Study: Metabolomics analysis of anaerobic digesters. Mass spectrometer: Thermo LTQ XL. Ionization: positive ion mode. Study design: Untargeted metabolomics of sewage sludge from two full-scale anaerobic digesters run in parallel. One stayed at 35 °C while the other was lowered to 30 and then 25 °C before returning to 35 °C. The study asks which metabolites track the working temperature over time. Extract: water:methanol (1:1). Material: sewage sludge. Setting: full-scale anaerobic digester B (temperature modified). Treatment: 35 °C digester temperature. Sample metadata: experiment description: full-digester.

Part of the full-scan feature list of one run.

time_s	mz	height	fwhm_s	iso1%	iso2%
442	194.733	1.1e4	42	-	-
442	755.430	1.0e4	10	-	-
442	734.509	9.8e3	12	-	-
442	232.190	9.1e3	13	-	-
442	625.383	8.9e3	15	-	-
443	399.357	1.7e4	14	-	-
443	359.240	1.3e4	11	-	-
443	228.232	1.2e4	23	-	-
443	66.150	1.0e4	89	-	-
444	265.154	1.6e4	9	-	-
444	262.200	1.2e4	20	-	-
445	74.096	5.6e4	24	-	-
445	258.242	2.2e4	11	-	-
445	268.098	2.1e4	12	-	-
445	264.195	1.6e4	11	-	-
445	105.042	1.3e4	16	-	-
445	325.072	1.2e4	45	-	-
445	199.180	1.2e4	42	-	-
445	96.921	1.1e4	74	-	-
445	261.159	1.1e4	11	-	-
445	326.067	1.0e4	54	-	-
445	389.214	9.8e3	20	-	-
446	737.564	1.1e5	37	-	-
446	118.086	1.9e4	9	-	-
446	250.179	1.9e4	12	-	-
446	358.269	1.6e4	13	-	-
446	704.503	1.3e4	26	-	-
446	382.028	1.1e4	14	-	-
446	82.052	1.0e4	12	-	-
447	60.044	3.9e5	15	-	-
447	112.895	1.7e4	96	-	-
447	739.571	1.2e4	37	-	-
447	243.287	1.0e4	7	-	-
448	79.989	3.5e5	67	-	-
448	645.308	1.5e4	29	-	-
449	81.987	1.8e4	18	-	-
449	340.761	1.3e4	8	-	-
449	455.347	9.1e3	21	-	-
450	155.154	2.4e4	21	-	-
450	650.395	1.5e4	20	-	-
450	328.321	1.2e4	23	-	-
450	286.121	1.6e4	18	-	-
451	336.289	1.1e4	11	-	-
452	140.001	7.3e4	23	-	-
452	696.437	5.7e4	12	26	-
452	247.209	2.4e4	20	-	-
452	343.295	1.2e4	14	-	-
452	197.164	9.9e3	22	-	-
452	104.992	9.1e3	5	-	-
453	124.086	1.3e4	19	-	-
453	378.321	1.3e4	18	-	-
454	123.091	4.1e5	13	-	-
454	717.366	2.7e4	14	-	-
454	268.096	1.7e4	11	-	-
455	165.109	9.5e4	5	-	-
455	287.116	9.1e4	24	-	-
456	246.206	1.5e5	33	-	-
456	380.254	2.7e4	4	-	-
456	668.406	2.5e4	10	-	-
456	289.097	2.4e4	6	-	-
456	260.222	1.2e4	15	-	-
456	275.277	1.1e4	10	-	-
456	243.287	8.5e3	6	-	-
457	689.335	1.3e4	27	-	-
457	196.952	9.4e3	13	-	-
457	82.970	9.1e3	27	-	-
457	718.369	8.9e3	11	-	-
458	122.096	3.5e4	7	-	-
458	331.172	1.7e4	17	-	-
458	419.276	1.5e4	41	-	-
458	69.044	1.4e4	23	-	-
458	337.212	2.4e4	9	-	-
458	112.896	1.2e4	13	-	-
458	281.116	9.0e3	11	-	-
459	178.133	1.9e4	6	-	-
459	97.076	9.3e3	6	-	-
460	161.107	2.3e4	6	-	-
460	174.091	1.3e4	4	-	-
460	232.190	1.2e4	28	-	-
462	379.248	5.6e4	18	48	-
462	389.713	3.6e4	11	36	-
462	370.179	3.3e4	6	-	-
462	285.289	2.3e4	9	-	-
462	761.393	2.1e4	16	37	-
462	694.422	1.8e4	16	-	-
462	144.080	1.3e4	8	-	-
462	212.086	1.1e4	16	-	-
462	400.178	8.9e3	14	-	-
462	207.159	8.7e3	11	-	-
462	392.191	8.6e3	13	-	-
463	60.044	3.8e5	9	2	-
463	740.464	4.4e4	12	30	-
463	344.254	1.9e4	18	-	-
463	111.091	1.3e4	14	-	-
463	358.368	1.2e4	30	-	-
463	325.072	9.9e3	20	-	-
463	180.978	9.0e3	7	-	-
463	381.726	8.1e3	9	-	-
464	384.358	2.9e4	7	-	-
464	370.735	1.5e4	16	46	-
464	247.143	1.1e4	13	-	-
465	146.093	1.8e4	5	-	-
465	712.433	1.5e4	28	-	-
466	192.141	3.2e4	20	-	-
466	146.980	1.4e4	55	-	-
466	104.992	1.2e4	28	-	-
466	286.122	1.0e4	8	-	-
466	243.287	9.0e3	9	-	-
467	166.113	8.6e3	18	-	-
467	81.987	1.5e4	20	-	-
467	262.201	1.1e4	22	-	-
468	146.094	1.7e4	4	-	-
468	356.352	1.1e4	29	-	-
468	111.066	1.1e4	6	-	-
469	164.114	3.0e4	8	-	-
469	59.061	1.6e4	6	-	-
469	329.153	1.4e4	9	-	-
469	265.155	1.0e4	19	-	-
469	251.069	9.6e3	16	-	-
470	164.106	3.3e4	6	-	-
470	286.107	1.4e4	31	-	-
471	401.261	1.2e5	12	40	-
471	411.726	4.4e4	9	44	-
471	784.490	2.1e4	8	-	-
471	164.116	1.7e4	14	-	-
471	160.108	1.6e4	8	-	-
472	79.989	3.9e5	16	-	-
472	60.044	3.6e5	6	-	-
472	392.748	1.7e4	16	52	-
472	422.191	1.5e4	15	-	-
472	756.460	9.7e3	22	-	-
473	114.091	1.9e4	7	-	-
473	397.710	1.8e4	20	-	-
474	325.072	1.2e4	15	-	-
474	391.284	9.8e3	18	-	-
475	64.015	2.6e5	29	-	-
475	178.122	2.1e4	13	-	-
475	368.752	1.2e4	9	-	-
475	360.765	1.0e4	4	-	-
475	81.988	1.8e4	19	-	-
475	438.379	9.6e3	6	-	-
476	180.138	1.7e4	8	-	-
476	409.762	1.1e4	9	-	-
476	300.289	8.3e3	5	-	-
477	60.044	3.5e5	4	-	-
477	263.142	1.5e4	18	-	-
477	738.447	1.1e4	13	-	-
477	95.060	9.7e3	30	-	-
477	702.500	8.9e3	10	-	-
477	777.389	8.2e3	12	-	-
478	433.739	4.4e4	13	-	-
478	444.204	1.8e4	7	-	-
478	414.761	1.4e4	13	-	-
478	454.346	1.3e4	12	-	-
478	380.300	1.1e4	10	50	-
478	246.189	1.1e4	24	-	-
478	155.154	1.1e4	15	-	-
478	378.241	9.5e3	5	-	-
479	472.316	3.6e4	9	60	-
479	387.246	1.8e4	16	-	-
479	483.313	1.5e4	8	-	-
479	101.073	1.1e4	10	-	-
480	423.274	1.3e5	12	38	-
480	453.343	6.7e4	9	53	-
480	390.765	1.2e4	7	60	-
481	60.044	3.3e5	4	-	-
481	64.015	2.4e5	7	-	-
481	245.186	1.1e5	15	-	-
481	434.240	2.5e4	12	-	-
481	97.076	1.1e4	13	-	-
481	475.324	9.3e3	7	-	-
481	364.091	8.3e3	5	-	-
482	463.302	1.9e4	13	-	-
482	382.029	1.0e4	5	-	-
483	138.091	1.8e4	4	-	-
483	412.777	1.1e4	9	-	-
483	100.112	1.0e4	22	-	-
484	164.106	5.4e4	20	-	-
484	409.259	4.9e4	19	49	-
484	59.059	2.8e4	7	-	-
484	334.273	2.2e4	5	-	-
484	295.165	1.4e4	6	-	-
484	164.103	1.3e4	19	-	-
484	402.314	1.1e4	13	-	-
484	79.989	4.0e5	6	-	-
484	120.966	2.2e4	4	-	-
484	316.223	1.1e4	14	-	-
484	389.723	8.3e3	9	-	-
485	202.180	3.9e4	17	-	-
485	309.180	2.6e4	4	-	-
485	400.254	1.8e4	16	-	-
485	410.718	1.2e4	27	-	-
485	398.002	1.1e4	32	-	-
486	111.091	1.2e4	33	-	-
486	458.230	1.0e4	19	-	-
487	455.752	5.0e4	17	47	-
487	109.076	2.4e4	13	-	-
487	286.107	1.5e4	10	-	-
488	445.287	1.1e5	13	53	-
488	434.791	1.2e4	12	-	-
488	232.144	8.3e3	10	-	-
489	60.044	3.6e5	6	-	-
489	430.189	1.1e4	14	-	-
489	95.060	9.7e3	32	-	-
490	64.015	2.7e5	9	-	-
490	286.119	2.7e4	14	-	-
490	441.736	2.3e4	21	-	-
490	253.085	2.0e4	12	-	-
490	424.326	1.7e4	6	-	-
490	330.238	1.4e4	22	-	-
490	439.332	8.6e3	6	-	-
491	192.141	3.8e4	18	-	-
491	419.724	2.8e4	16	41	-
491	104.992	2.0e4	22	-	-
491	112.896	1.8e4	6	-	-
491	466.217	1.6e4	13	-	-
491	146.093	1.6e4	10	-	-
491	107.055	1.1e4	13	-	-
491	483.311	8.8e3	7	-	-
492	165.109	1.4e5	39	-	-
492	237.123	1.0e4	11	-	-
492	325.072	9.9e3	11	-	-
492	346.233	9.9e3	15	-	-
493	477.765	6.0e4	14	-	-
493	446.340	1.5e4	7	-	-
493	391.284	1.1e4	13	-	-
493	81.987	2.3e4	22	-	-
493	456.804	1.4e4	9	-	-
493	471.809	1.2e4	5	-	-
493	328.320	8.8e3	13	-	-
494	268.102	2.1e4	4	-	-
494	422.266	1.6e4	14	-	-
494	480.242	1.0e4	10	-	-
494	262.201	8.7e3	9	-	-
495	467.300	1.1e5	15	36	-
495	478.267	2.4e4	13	-	-
495	376.320	1.4e4	12	-	-
495	164.117	1.3e4	13	-	-
495	469.778	9.2e3	13	-	-
495	288.253	9.0e3	8	-	-
495	82.970	8.8e3	30	-	-
495	138.938	8.7e3	26	-	-
496	79.989	4.0e5	6	-	-
496	431.272	6.4e4	16	47	-
496	350.068	6.2e4	26	-	-
496	212.086	1.3e4	28	-	-
496	163.968	8.7e3	4	-	-
497	192.141	3.3e4	4	-	-
497	164.103	2.2e4	13	-	-
497	432.732	1.3e4	17	-	-
498	286.120	2.1e4	10	-	-
498	488.229	1.8e4	14	-	-
498	493.822	1.5e4	13	-	-
498	454.288	1.4e4	8	-	-
498	335.037	1.1e4	32	-	-
500	126.127	1.9e4	13	-	-
500	490.316	1.3e4	18	-	-
500	150.094	1.3e4	13	-	-
500	468.854	1.0e4	5	-	-
500	104.106	8.5e3	16	-	-
502	231.170	8.7e4	15	13	-
502	332.218	1.8e4	16	-	-
502	263.178	9.1e3	30	-	-
502	333.042	1.1e5	33	-	-
502	81.987	2.2e4	13	-	-
502	515.834	1.3e4	17	-	-
502	164.120	1.2e4	13	-	-
502	419.277	9.3e3	6	-	-
503	489.313	1.3e5	8	41	-
503	499.778	6.8e4	13	62	-
503	510.242	2.8e4	8	53	-
503	268.097	2.3e4	8	-	-
503	444.279	2.0e4	16	52	-
503	81.044	1.3e4	30	-	-
503	502.255	1.2e4	24	-	-
503	500.830	1.1e4	12	-	-
503	164.079	1.0e4	20	-	-
503	685.484	8.3e3	8	-	-
504	453.284	7.0e4	14	-	-
504	370.997	2.1e4	20	-	-
504	164.116	2.1e4	12	-	-
504	293.127	1.2e4	24	-	-
505	165.109	1.5e5	11	8	-
505	166.106	9.3e4	60	-	-
505	123.095	2.3e4	4	-	-
505	466.292	1.8e4	22	-	-
505	109.076	1.7e4	15	-	-
505	486.265	1.7e4	20	-	-
505	464.251	1.2e4	18	-	-
505	474.214	9.4e3	21	-	-
505	129.102	8.5e3	15	-	-
505	359.230	8.2e3	4	-	-
506	60.044	3.2e5	12	-	-
506	140.001	1.2e5	29	-	-
506	454.745	1.2e4	8	-	-
506	537.848	1.2e4	13	-	-
507	164.122	1.2e4	7	-	-
507	522.794	1.2e4	12	-	-
507	98.975	8.7e3	13	-	-
508	532.255	2.1e4	14	-	-
508	453.786	2.1e4	19	-	-
508	590.425	8.8e3	17	-	-
509	200.023	2.8e5	22	-	-
509	463.749	2.7e4	18	-	-
509	330.263	1.5e4	7	-	-
509	164.116	1.5e4	18	-	-
509	513.804	1.0e4	13	-	-
510	64.015	3.1e5	13	-	-
510	511.326	1.2e5	12	49	-
510	521.791	4.6e4	14	52	-
510	205.097	1.8e4	13	-	-
510	496.227	1.4e4	21	-	-
510	522.842	1.0e4	8	-	-
510	466.794	9.5e3	4	-	-
510	192.141	3.6e4	25	-	-
510	286.105	1.5e4	21	-	-
510	532.757	1.2e4	9	-	-
511	476.757	1.2e4	18	-	-
511	112.895	1.2e4	7	-	-
512	485.762	3.1e4	13	-	-
512	524.268	1.3e4	13	-	-
513	475.297	4.8e4	17	40	-
513	488.306	2.3e4	11	41	-
513	104.992	1.7e4	11	-	-
513	268.098	1.6e4	9	-	-
514	74.096	8.2e4	64	-	-
514	59.059	4.5e4	7	-	-
514	266.156	1.5e4	91	-	-
514	518.742	1.0e4	7	-	-
514	243.287	8.9e3	14	-	-
515	60.044	3.6e5	10	-	-
516	153.089	4.7e4	64	-	-
516	498.770	1.4e4	19	-	-
516	498.314	1.3e4	8	-	-
516	105.042	1.2e4	70	-	-
516	289.113	9.6e3	16	-	-
517	543.804	6.1e4	8	71	-
517	158.996	4.4e4	10	-	-
517	507.775	3.0e4	18	70	-
517	554.268	2.2e4	13	77	-
517	143.048	1.7e4	11	-	-
518	166.086	1.5e5	13	8	-
518	117.113	8.8e4	53	-	-
518	533.339	8.5e4	11	53	-
518	497.311	5.3e4	19	54	-
518	489.315	1.8e4	9	-	-
518	518.239	1.8e4	18	-	-
518	158.153	1.3e4	7	-	-
518	269.101	8.5e3	23	-	-
519	114.091	1.6e4	19	-	-
519	546.282	1.2e4	19	77	-
519	520.327	1.2e4	15	-	-
519	165.109	5.9e4	5	-	-
521	568.294	1.4e4	16	-	-
521	520.783	1.2e4	16	-	-
521	222.005	9.7e3	18	-	-
522	555.352	7.8e4	12	-	-
522	126.021	5.0e4	21	-	-
522	565.817	4.3e4	16	-	-
522	576.282	2.8e4	13	46	-
522	498.314	9.7e3	5	-	-
523	60.044	3.3e5	4	-	-
523	64.015	3.3e5	11	-	-
523	519.825	3.1e4	18	-	-
523	529.788	3.0e4	15	-	-
523	316.222	2.2e4	11	-	-
523	114.091	1.5e4	5	-	-
523	532.332	1.5e4	10	-	-
523	318.202	1.4e4	20	-	-
523	556.856	1.4e4	9	-	-
523	355.024	9.7e3	11	-	-
523	98.975	8.4e3	13	-	-
524	411.321	1.1e4	26	-	-
525	74.096	8.3e4	13	-	-
526	555.854	4.2e4	18	36	-
526	192.141	3.5e4	4	15	-
526	163.968	8.8e3	12	-	-
527	235.074	5.1e4	46	-	-
527	268.097	2.3e4	21	-	-
527	510.318	2.3e4	14	-	-
527	566.318	2.1e4	20	-	-
527	286.105	2.0e4	9	-	-
527	153.032	1.7e4	14	-	-
527	530.289	1.6e4	13	-	-
527	96.921	1.1e4	12	-	-
527	542.340	1.1e4	14	-	-
527	130.108	1.1e4	9	-	-
527	182.031	8.2e3	11	-	-
527	104.992	2.5e4	11	-	-
527	164.114	2.4e4	7	-	-
527	552.303	1.6e4	13	-	-
527	207.159	9.2e3	54	-	-
528	60.044	3.5e5	11	-	-
528	165.109	6.6e4	8	-	-
528	519.324	4.8e4	13	-	-
528	286.120	2.8e4	11	-	-
528	217.154	2.4e4	12	-	-
528	286.108	2.4e4	12	-	-
528	540.253	1.5e4	14	-	-
528	373.244	1.2e4	21	-	-
